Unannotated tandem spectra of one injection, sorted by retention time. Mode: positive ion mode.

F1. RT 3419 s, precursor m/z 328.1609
strong (>30%): 98.975
medium (5-30%): 175.081 222.037 226.114 239.101 239.886
weak (<5%): 129.074 176.937 187.080 221.134

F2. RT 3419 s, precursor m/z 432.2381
strong (>30%): 119.065 135.053
medium (5-30%): 89.031 98.857 150.965 229.071 344.044 362.075 414.092 414.921

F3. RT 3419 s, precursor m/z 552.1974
strong (>30%): 221.046 223.059 225.030 238.975 240.064 240.990 297.096 300.992 371.174
medium (5-30%): 222.022

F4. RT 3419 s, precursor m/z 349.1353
strong (>30%): 228.947
medium (5-30%): 56.906 59.008 85.038 147.041 149.009 270.895
weak (<5%): 109.137 122.939 171.106

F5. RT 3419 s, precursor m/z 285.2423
strong (>30%): 57.060 99.078 160.025 215.983 268.956
medium (5-30%): 117.026 143.085 144.073 188.010 234.082

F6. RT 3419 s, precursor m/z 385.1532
strong (>30%): 161.959 223.029 225.080 226.983 241.075 246.030
medium (5-30%): 149.021 239.116 244.967 301.060

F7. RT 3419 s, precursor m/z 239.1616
strong (>30%): 73.075 91.036 105.092 221.051
medium (5-30%): 56.988 59.038 88.973 132.981 148.987 210.957

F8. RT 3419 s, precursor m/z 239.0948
strong (>30%): 72.957 90.967 222.162
medium (5-30%): 44.905 89.062 92.117 106.059 157.952 183.975 212.173

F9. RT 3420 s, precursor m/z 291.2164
strong (>30%): 56.928 58.923 81.104 121.018 197.096
medium (5-30%): 71.075 94.955 230.895 254.972 273.202

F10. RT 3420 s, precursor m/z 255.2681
strong (>30%): 54.933 56.987 68.968 83.064 95.053 97.100 98.992 111.096 114.109 199.237

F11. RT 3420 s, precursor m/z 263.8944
strong (>30%): 56.965 59.031 95.046 135.057 149.021 163.003 177.040 180.953 197.907 246.996

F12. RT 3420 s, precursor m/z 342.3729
strong (>30%): 55.030 57.039 71.010 84.990 91.037 98.978 100.018
medium (5-30%): 73.016 73.955 125.092

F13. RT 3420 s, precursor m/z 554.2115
strong (>30%): 221.088 223.121 224.159 225.961 227.056 228.101 238.996 241.050 301.004 371.153

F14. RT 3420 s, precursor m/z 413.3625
strong (>30%): 56.889 71.044 85.023 110.917 128.991 297.260 301.215
medium (5-30%): 100.908 189.166 313.166

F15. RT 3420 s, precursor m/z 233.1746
strong (>30%): 57.042 58.987 107.015 121.009 161.003 162.956 177.012 194.823 215.130 219.070

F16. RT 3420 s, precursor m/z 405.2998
strong (>30%): 56.970 71.015 149.005 223.231 226.083 226.990 228.056 242.122 297.092 298.179

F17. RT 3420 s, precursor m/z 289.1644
strong (>30%): 99.020 107.105
medium (5-30%): 54.979 56.992 95.081 121.062 163.047 175.147 229.087 271.014

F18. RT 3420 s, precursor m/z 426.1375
strong (>30%): 101.045 129.035 210.174 229.055 270.957 355.755
medium (5-30%): 57.035 268.281 312.117 409.061

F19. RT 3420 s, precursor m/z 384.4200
strong (>30%): 56.991 58.949 80.927 356.859
medium (5-30%): 87.984 111.097 115.017 158.886 227.040 234.203

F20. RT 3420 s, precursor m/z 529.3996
strong (>30%): 184.075 278.018 369.307
medium (5-30%): 104.137 184.940 272.213 495.372 503.538 512.322 513.258

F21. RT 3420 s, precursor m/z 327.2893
strong (>30%): 98.938 233.120
medium (5-30%): 56.968 66.990 95.057 153.116 174.975 215.051 228.004 251.052

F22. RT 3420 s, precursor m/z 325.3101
strong (>30%): 56.960 69.079 71.070 83.058 85.109 97.090 111.136 209.017 223.133 307.185

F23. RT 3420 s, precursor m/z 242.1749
strong (>30%): 242.172
medium (5-30%): 56.943 57.977 83.018 88.066 140.078 185.921 197.046 200.100 224.051

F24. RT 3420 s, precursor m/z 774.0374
strong (>30%): 148.913 221.097 239.063 241.067 295.165 298.944 508.268
medium (5-30%): 72.931 225.919 369.107

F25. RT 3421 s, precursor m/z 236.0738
strong (>30%): 57.042 57.939 104.042 140.969 179.186 180.056 218.885 219.235
medium (5-30%): 55.988 58.980

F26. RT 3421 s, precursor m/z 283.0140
strong (>30%): 88.048 142.070
medium (5-30%): 54.892

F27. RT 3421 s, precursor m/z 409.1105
strong (>30%): 228.882 270.968
medium (5-30%): 56.946 69.038 83.027 127.000 210.971 280.219 288.963 362.974

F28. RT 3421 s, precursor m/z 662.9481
strong (>30%): 412.675 454.814 496.770 511.866 526.104 538.841 620.873
medium (5-30%): 427.971 512.183 539.722

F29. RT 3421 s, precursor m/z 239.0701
strong (>30%): 72.906 91.038 221.120
medium (5-30%): 56.937 88.984 95.056 96.958 105.094 122.996 165.024

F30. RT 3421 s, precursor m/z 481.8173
strong (>30%): 110.093 311.798 397.676 407.837 408.246 409.900 423.414 425.669 426.040 443.880

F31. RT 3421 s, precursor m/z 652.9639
strong (>30%): 214.808 335.226 426.708 438.324 468.786 510.854 526.136 552.727 553.079 585.071

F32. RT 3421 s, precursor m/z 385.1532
strong (>30%): 101.040 110.996 129.097 146.947 355.097
medium (5-30%): 71.055 72.980 225.977 228.063 284.984

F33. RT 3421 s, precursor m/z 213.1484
strong (>30%): 54.996 56.943 69.007 70.950 82.990 95.062 97.081 99.033 156.992 185.034

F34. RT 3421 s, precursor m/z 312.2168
strong (>30%): 221.071 222.071 224.997 239.063 240.098
medium (5-30%): 57.037 72.999 73.981 90.988 225.940

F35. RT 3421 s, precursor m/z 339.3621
strong (>30%): 56.951 69.072 70.912 83.086 85.094 97.111
medium (5-30%): 213.146 244.081 252.994 281.343

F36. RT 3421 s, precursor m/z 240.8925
strong (>30%): 56.997 68.961 82.953 90.976 105.009 185.125 197.056 213.209 223.011
medium (5-30%): 217.879

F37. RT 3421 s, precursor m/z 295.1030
strong (>30%): 56.929 98.943 226.052 227.951
medium (5-30%): 72.942 91.055 226.876 227.180 238.162 283.939

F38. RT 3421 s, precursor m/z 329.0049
strong (>30%): 91.049 99.028 148.931
medium (5-30%): 57.016 71.059 223.156 226.843 240.122 240.899 289.014

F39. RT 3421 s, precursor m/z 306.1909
strong (>30%): 121.051 148.910 213.054
medium (5-30%): 59.011 71.068 101.079 123.131 132.899 215.040 289.073

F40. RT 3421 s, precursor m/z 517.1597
strong (>30%): 221.101 224.967 239.147
medium (5-30%): 72.954 91.040 189.054 227.108 294.989 354.868 359.000

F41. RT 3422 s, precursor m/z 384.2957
strong (>30%): 56.933 59.045 111.037 175.105 253.848 366.141
medium (5-30%): 129.036 197.943 210.031 260.152

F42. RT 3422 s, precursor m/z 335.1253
strong (>30%): 149.049 335.129
medium (5-30%): 70.997 121.059 241.018 270.787 288.899
weak (<5%): 57.033 85.084 193.847

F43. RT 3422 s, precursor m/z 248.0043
strong (>30%): 82.978 116.056 133.903 159.872 162.035 164.103 174.020 188.103 220.216 224.846

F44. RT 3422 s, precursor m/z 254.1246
strong (>30%): 95.040
medium (5-30%): 57.020 71.950 98.135 98.941 197.101 198.132 199.992 208.992 209.910

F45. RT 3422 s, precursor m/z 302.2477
strong (>30%): 99.052
medium (5-30%): 85.069 102.072 123.127 141.064 163.119 202.053 213.158
weak (<5%): 70.939 107.142

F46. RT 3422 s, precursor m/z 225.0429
strong (>30%): 118.031 121.969 139.943 148.938 150.009
medium (5-30%): 73.023 78.088 91.000 178.010 198.004

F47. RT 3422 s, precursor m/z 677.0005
strong (>30%): 510.704 511.055 525.951 553.012
medium (5-30%): 372.797 399.970 400.818 427.048 468.897 585.046

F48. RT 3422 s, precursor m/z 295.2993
strong (>30%): 225.065
medium (5-30%): 73.050 91.087 226.964

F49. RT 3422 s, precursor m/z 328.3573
strong (>30%): 221.021 239.003
medium (5-30%): 57.009 73.025 91.002 225.106 234.149
weak (<5%): 70.998 98.912 216.076

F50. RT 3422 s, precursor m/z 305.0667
strong (>30%): 110.999 112.142 144.890 160.818 162.879 163.897 216.867 218.994 245.050 262.946

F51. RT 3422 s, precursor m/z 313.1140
strong (>30%): 54.928 91.083 92.068 148.992 149.979 225.132
medium (5-30%): 56.939 81.049 99.027
weak (<5%): 226.093

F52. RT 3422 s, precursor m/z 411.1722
strong (>30%): 231.074 244.921 246.018 327.068 369.066
medium (5-30%): 97.065 121.069 137.113 188.062 269.870

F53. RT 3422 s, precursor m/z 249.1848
strong (>30%): 56.997 79.056 81.016 99.110 101.031 117.928 119.080 120.991 194.015 232.137

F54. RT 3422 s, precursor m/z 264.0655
strong (>30%): 162.031 162.987 218.134 221.998
medium (5-30%): 100.988 164.091 171.094 179.978 219.157 220.109

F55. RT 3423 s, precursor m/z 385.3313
strong (>30%): 221.051 225.020 239.030
medium (5-30%): 73.007 91.025 149.076 167.031 227.044 295.073 299.075

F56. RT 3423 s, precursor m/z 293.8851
strong (>30%): 225.047
medium (5-30%): 72.968 91.100 227.098
weak (<5%): 228.915

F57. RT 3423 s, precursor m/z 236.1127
strong (>30%): 56.918 95.025 140.932 180.138 219.052
medium (5-30%): 55.919 58.004 76.987 104.094 179.099

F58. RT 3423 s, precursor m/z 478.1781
strong (>30%): 149.014 223.037 225.066 227.081 239.019 241.110 297.114 299.040 301.012 371.128

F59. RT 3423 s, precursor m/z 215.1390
strong (>30%): 121.006 180.046
medium (5-30%): 54.984 56.916 69.000 95.037 127.106 128.116 167.929 173.012

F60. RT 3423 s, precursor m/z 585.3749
strong (>30%): 64.950 110.015 126.017 284.215 302.121 384.834 402.242 427.037 485.317 567.309

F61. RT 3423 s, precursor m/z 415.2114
strong (>30%): 119.075 344.949
medium (5-30%): 73.024 91.105
weak (<5%): 69.028 133.095 309.143 354.804 371.206 397.414

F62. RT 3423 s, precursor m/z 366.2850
strong (>30%): 56.897 59.011 99.032 115.051 157.103
medium (5-30%): 70.990 81.029 166.106 203.046 299.716

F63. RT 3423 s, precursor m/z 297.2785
strong (>30%): 225.066 226.968
medium (5-30%): 54.914 57.007 72.967 81.104 91.045 226.017 228.883 282.972

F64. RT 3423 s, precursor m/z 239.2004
strong (>30%): 72.992 90.997 221.166
medium (5-30%): 56.957 89.115 105.022 108.960 119.077 123.129 133.073

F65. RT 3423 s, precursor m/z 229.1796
strong (>30%): 100.074
medium (5-30%): 55.024 69.000 114.064 115.027 150.973
weak (<5%): 56.962 88.028 95.108 107.960

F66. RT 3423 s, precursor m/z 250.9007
strong (>30%): 58.973 99.013 148.975
medium (5-30%): 56.919 95.069 117.117 119.992 152.974 233.040
weak (<5%): 191.241

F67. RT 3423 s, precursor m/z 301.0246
strong (>30%): 54.900 99.005 109.009 211.002 216.013 241.947 254.909 283.200
medium (5-30%): 214.828 256.876

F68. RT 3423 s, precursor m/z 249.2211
strong (>30%): 56.988 117.993 161.056 193.094
medium (5-30%): 86.019 93.122 109.021 132.941 137.085 175.154

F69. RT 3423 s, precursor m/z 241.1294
strong (>30%): 54.955 57.000 69.025 83.041 97.095 109.108 184.992 213.059 223.029
medium (5-30%): 196.974

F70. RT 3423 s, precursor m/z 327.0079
strong (>30%): 221.065 239.026
medium (5-30%): 72.989 91.048 98.916 224.802 225.153 232.201 234.036
weak (<5%): 233.164

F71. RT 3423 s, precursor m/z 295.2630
strong (>30%): 225.000
medium (5-30%): 73.009 91.064 226.964
weak (<5%): 229.073

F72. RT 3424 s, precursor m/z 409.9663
strong (>30%): 245.141 327.025
medium (5-30%): 218.867 244.768 246.057 262.989 368.889 369.255 382.747 394.002

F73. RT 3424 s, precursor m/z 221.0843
strong (>30%): 140.023
medium (5-30%): 72.955 85.922 91.006 92.877 118.021 121.879 148.943 150.063 206.130

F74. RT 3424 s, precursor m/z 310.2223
strong (>30%): 58.946 100.969
medium (5-30%): 56.907 60.039 97.053 131.010 135.852 251.221 264.868 275.209

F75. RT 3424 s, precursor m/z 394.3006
strong (>30%): 88.881 99.089 142.915 162.840 169.120 208.055 244.859 261.177 279.867 365.933

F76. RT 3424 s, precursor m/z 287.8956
strong (>30%): 99.013 100.011 161.023 162.037 163.001 214.048 215.942 216.886 217.989 219.168

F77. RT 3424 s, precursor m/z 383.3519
strong (>30%): 56.998 112.958 163.162 197.245 201.239 210.079 212.956 277.201 327.077 336.707

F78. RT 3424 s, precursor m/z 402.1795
strong (>30%): 99.016 99.972 221.081 222.059 225.028 226.153 239.034 240.050 296.092
medium (5-30%): 299.909

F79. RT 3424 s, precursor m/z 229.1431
strong (>30%): 100.121
medium (5-30%): 54.956 69.040 88.061 108.065 114.143 115.095 150.955
weak (<5%): 105.026 145.018

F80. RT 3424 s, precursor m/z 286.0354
strong (>30%): 144.960 160.974 162.920 217.136 218.973 244.927
medium (5-30%): 57.006 159.874 244.009 262.911

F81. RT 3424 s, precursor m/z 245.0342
strong (>30%): 144.913 161.011 162.961 216.972 222.006
medium (5-30%): 86.001 140.039 179.064 215.031 218.987

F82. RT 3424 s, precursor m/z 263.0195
strong (>30%): 144.932 161.022 162.022 162.992 217.045 218.973 245.025
medium (5-30%): 171.797 217.762 218.078

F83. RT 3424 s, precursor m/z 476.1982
strong (>30%): 148.968 224.050 225.930 227.045 227.973 239.984 241.957 297.137 298.286 372.161

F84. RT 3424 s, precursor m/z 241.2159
strong (>30%): 54.895 56.995 68.996 82.992 91.030 105.013 109.139 196.830 213.010 223.071

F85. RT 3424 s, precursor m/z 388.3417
strong (>30%): 110.983 128.999 147.009
medium (5-30%): 70.946 100.985 219.085 225.160 227.044 227.998 355.058

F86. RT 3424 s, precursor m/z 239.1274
strong (>30%): 73.038 91.028 221.075
medium (5-30%): 57.004 89.103 95.080 105.086 123.112 133.031 162.970

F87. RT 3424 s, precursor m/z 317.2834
strong (>30%): 57.015 120.965 167.048 173.048 176.982 232.920 255.111 260.970 281.124 298.962

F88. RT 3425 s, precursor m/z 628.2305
strong (>30%): 167.119 222.089 222.960 226.968 240.127 241.111 279.256 295.079 301.108 382.325

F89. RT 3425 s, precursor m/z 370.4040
strong (>30%): 148.937 150.009 166.997 168.000 300.045
medium (5-30%): 73.034 281.975 298.868 299.259 328.076

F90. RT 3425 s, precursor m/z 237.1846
strong (>30%): 56.913 58.983 72.922 87.048 121.997 161.956 164.008 182.031
medium (5-30%): 95.049 220.924

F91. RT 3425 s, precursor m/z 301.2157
strong (>30%): 242.066
medium (5-30%): 95.058 111.116 112.864 211.215 215.825 255.020 259.978 283.128 284.942

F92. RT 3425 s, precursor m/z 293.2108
strong (>30%): 101.076 122.959
medium (5-30%): 56.993 58.930 97.109 143.086 148.975 193.250 202.097 257.137

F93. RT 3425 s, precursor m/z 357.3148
strong (>30%): 73.009 91.067 286.999
medium (5-30%): 56.905 74.936 93.110 115.064 271.018 283.319 285.027

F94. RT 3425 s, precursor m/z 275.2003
strong (>30%): 56.889 104.935 107.078 123.101 135.098 257.031
medium (5-30%): 70.989 121.054 161.094 196.152

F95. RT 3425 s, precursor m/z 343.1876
strong (>30%): 73.062 91.076 104.986 162.970
medium (5-30%): 95.005 99.060 100.983 123.166 202.128 327.037

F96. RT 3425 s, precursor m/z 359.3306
strong (>30%): 99.075 100.002
medium (5-30%): 54.919 72.978 95.055 176.985 269.135 270.060
weak (<5%): 225.064 226.114

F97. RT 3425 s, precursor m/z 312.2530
strong (>30%): 72.980 222.045 226.005 240.146
medium (5-30%): 56.963 91.008 92.068 221.067 225.011 238.969

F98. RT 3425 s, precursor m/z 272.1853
strong (>30%): 56.964 70.931 83.030 97.091 111.077 121.053 153.067 212.152 237.137 253.924

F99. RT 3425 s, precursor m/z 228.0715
strong (>30%): 54.917 55.993 56.949 60.000 83.049 84.056 200.088
medium (5-30%): 72.929 87.932 95.040

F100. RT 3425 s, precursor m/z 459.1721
strong (>30%): 148.976 167.044 221.070 222.173 225.129 226.014 239.082 240.220 299.118 299.991

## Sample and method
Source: Homo sapiens
Mass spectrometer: Orbitrap Eclipse
Study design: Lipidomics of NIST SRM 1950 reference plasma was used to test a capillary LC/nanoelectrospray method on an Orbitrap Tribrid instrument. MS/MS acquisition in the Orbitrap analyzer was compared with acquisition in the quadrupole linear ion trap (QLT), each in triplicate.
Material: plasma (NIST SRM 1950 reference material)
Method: MS/MS in quadrupole linear ion trap
Title: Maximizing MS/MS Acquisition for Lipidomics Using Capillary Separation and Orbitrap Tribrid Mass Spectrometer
